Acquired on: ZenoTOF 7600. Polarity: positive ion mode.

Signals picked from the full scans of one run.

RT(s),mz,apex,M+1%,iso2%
1012,991.094,2.4e2,-,-
1012,945.087,2.3e2,-,-
1012,953.078,2.3e2,-,-
1012,963.053,2.1e2,-,-
1012,997.085,2.1e2,-,-
1012,999.093,1.7e2,-,-
1012,656.424,3.2e2,-,-
1012,935.078,2.7e2,-,-
1012,993.063,2.6e2,-,-
1012,729.539,5.0e2,-,-
1012,695.414,3.7e2,-,-
1012,537.340,3.6e2,33,-
1012,907.070,3.2e2,-,-
1012,931.067,2.6e2,-,-
1012,873.060,2.1e2,-,-
1012,555.434,2.0e2,-,-
1012,565.199,1.8e2,-,-
1012,532.390,4.9e2,-,-
1012,901.062,4.3e2,-,-
1012,655.421,4.2e2,-,-
1012,595.479,2.8e2,50,-
1012,849.062,2.3e2,-,-
1012,1017.077,2.2e2,-,-
1012,905.039,2.1e2,-,-
1012,869.055,2.1e2,-,-
1012,1085.100,2.0e2,-,-
1012,1045.058,6.5e2,-,-
1012,509.405,5.7e2,-,-
1012,620.443,4.8e2,-,-
1012,617.460,3.4e2,-,-
1012,941.066,2.9e2,-,-
1012,690.456,2.8e2,70,-
1012,1037.089,2.2e2,-,-
1012,637.409,2.0e2,59,-
1012,611.195,1.9e2,-,-
1012,1145.084,1.8e2,-,-
1012,530.382,1.7e2,-,-
1012,915.061,1.7e2,-,-
1013,575.414,9.5e2,-,-
1013,525.290,2.2e2,-,-
1013,917.056,2.1e2,-,-
1013,515.391,3.4e2,-,-
1013,911.089,3.2e2,-,-
1013,1025.092,2.7e2,-,-
1013,919.084,2.7e2,-,-
1013,696.418,2.3e2,-,-
1013,837.073,2.0e2,-,-
1013,767.063,2.0e2,-,-
1013,825.071,1.8e2,-,-
1013,996.104,1.7e2,-,-
1013,881.069,2.9e2,-,-
1013,1005.085,2.8e2,-,-
1013,875.046,2.3e2,-,-
1013,957.060,2.1e2,-,-
1013,700.546,7.9e2,55,-
1013,1021.082,2.5e2,-,-
1013,665.469,2.0e2,-,-
1013,1107.092,1.8e2,-,-
1013,1039.074,1.9e2,-,-
1013,559.418,4.4e2,-,-
1013,537.436,3.1e2,-,-
1013,895.065,2.5e2,-,-
1013,971.076,2.5e2,-,-
1013,1087.086,2.4e2,-,-
1013,903.067,2.1e2,-,-
1013,981.087,2.0e2,-,-
1013,923.060,2.0e2,-,-
1013,1075.085,1.9e2,-,-
1013,578.403,3.7e2,40,-
1013,991.100,2.8e2,-,-
1013,686.396,2.7e2,-,-
1013,887.064,2.7e2,-,-
1013,935.080,2.6e2,-,-
1013,983.051,2.1e2,-,-
1013,707.456,2.0e2,-,-
1014,556.423,1.3e3,37,12
1014,656.385,8.0e2,36,-
1014,711.409,7.6e2,51,23
1014,913.079,4.4e2,-,-
1014,969.088,3.1e2,-,-
1014,1097.076,2.8e2,-,-
1014,1031.095,2.8e2,-,-
1014,891.073,2.6e2,-,-
1014,687.401,2.4e2,-,-
1014,835.059,2.2e2,-,-
1014,510.405,2.1e2,-,-
1014,975.045,3.4e2,-,-
1014,578.406,3.2e2,46,-
1014,598.490,2.3e2,-,-
1014,867.068,2.3e2,-,-
1014,1137.081,2.3e2,-,-
1014,807.048,2.3e2,-,-
1014,909.062,2.2e2,-,-
1014,829.043,1.9e2,-,-
1014,795.062,1.8e2,-,-
1014,889.077,1.8e2,-,-
1014,1043.071,1.8e2,-,-
1014,931.050,1.7e2,-,-
1014,1019.112,1.7e2,-,-
1014,1021.041,1.9e2,-,-
1014,910.086,1.8e2,-,-
1014,1001.072,3.3e2,-,-
1014,965.069,2.6e2,-,-
1014,897.083,2.4e2,-,-
1014,625.487,1.9e2,-,-
1014,599.444,1.8e2,-,-
1014,539.322,1.8e2,-,-
1014,1041.058,1.7e2,-,-
1014,689.428,4.8e2,-,-
1014,919.083,3.5e2,-,-
1014,983.076,3.1e2,-,-
1014,953.081,3.0e2,-,-
1014,947.077,2.9e2,-,-
1014,913.062,2.8e2,-,-
1014,1047.088,2.5e2,-,-
1014,642.512,2.5e2,-,-
1014,1077.082,2.5e2,-,-
1014,603.446,2.4e2,-,-
1014,958.106,1.9e2,-,-
1014,841.077,1.9e2,-,-
1014,706.455,5.2e2,-,-
1014,1037.074,1.9e2,-,-
1014,887.046,1.7e2,-,-
1014,915.070,2.7e2,-,-
1014,945.079,2.6e2,-,-
1014,863.042,2.6e2,-,-
1014,995.098,2.5e2,-,-
1014,959.091,2.5e2,-,-
1014,1093.104,2.2e2,-,-
1014,530.378,2.1e2,-,-
1014,925.058,2.0e2,-,-
1014,1135.090,1.8e2,-,-
1014,679.424,1.7e2,-,-
1015,714.559,3.6e2,29,-
1015,829.626,2.0e2,-,-
1015,1043.098,2.0e2,-,-
1015,846.652,1.9e2,-,-
1015,997.068,1.8e2,-,-
1015,825.086,1.8e2,-,-
1015,503.305,2.2e2,-,-
1015,503.313,2.5e2,-,-
1015,582.460,2.1e2,-,-
1015,975.064,2.1e2,-,-
1015,531.275,2.1e2,-,-
1015,893.041,1.8e2,-,-
1015,714.551,2.7e2,-,-
1015,1029.075,2.5e2,-,-
1015,537.349,1.9e2,-,-
1015,670.536,4.9e2,41,-
1015,682.538,3.5e2,62,-
1015,977.054,2.4e2,-,-
1015,919.064,2.4e2,-,-
1015,503.149,2.4e2,-,-
1015,909.083,2.3e2,-,-
1015,500.362,2.1e2,-,-
1015,1067.084,2.1e2,-,-
1015,626.486,2.0e2,-,-
1015,865.080,2.0e2,-,-
1015,538.434,2.0e2,-,-
1015,835.068,2.0e2,-,-
1015,833.084,2.0e2,-,-
1015,1021.093,1.9e2,-,-
1015,953.108,1.9e2,-,-
1015,1075.104,1.8e2,-,-
1015,969.108,1.8e2,-,-
1015,1003.100,1.8e2,-,-
1015,879.062,1.7e2,-,-
1015,985.079,3.2e2,-,-
1015,961.086,2.8e2,-,-
1015,847.064,2.7e2,-,-
1015,621.431,2.0e2,-,-
1015,879.083,1.9e2,-,-
1015,581.330,1.8e2,-,-
1015,969.047,1.7e2,-,-
1015,579.181,1.7e2,-,-
1016,1023.102,2.5e2,-,-
1016,1053.086,2.2e2,-,-
1016,825.067,2.0e2,-,-
1016,1037.100,1.8e2,-,-
1016,971.084,2.4e2,-,-
1016,598.460,2.4e2,-,-
1016,1017.083,2.2e2,-,-
1016,963.082,2.2e2,-,-
1016,993.061,2.0e2,-,-
1016,913.076,1.9e2,-,-
1016,611.191,1.8e2,-,-
1016,544.396,2.5e2,-,-
1016,631.406,2.5e2,-,-
1016,632.447,2.3e2,-,-
1016,543.405,3.6e2,-,-
1016,697.403,3.5e2,-,-
1016,1045.090,2.6e2,-,-
1016,965.084,2.3e2,-,-
1016,851.076,2.3e2,-,-
1016,591.377,2.2e2,-,-
1016,923.087,1.9e2,-,-
1016,542.406,5.4e2,-,-
1016,901.076,2.9e2,-,-
1016,1035.115,2.5e2,-,-
1016,967.078,2.5e2,-,-
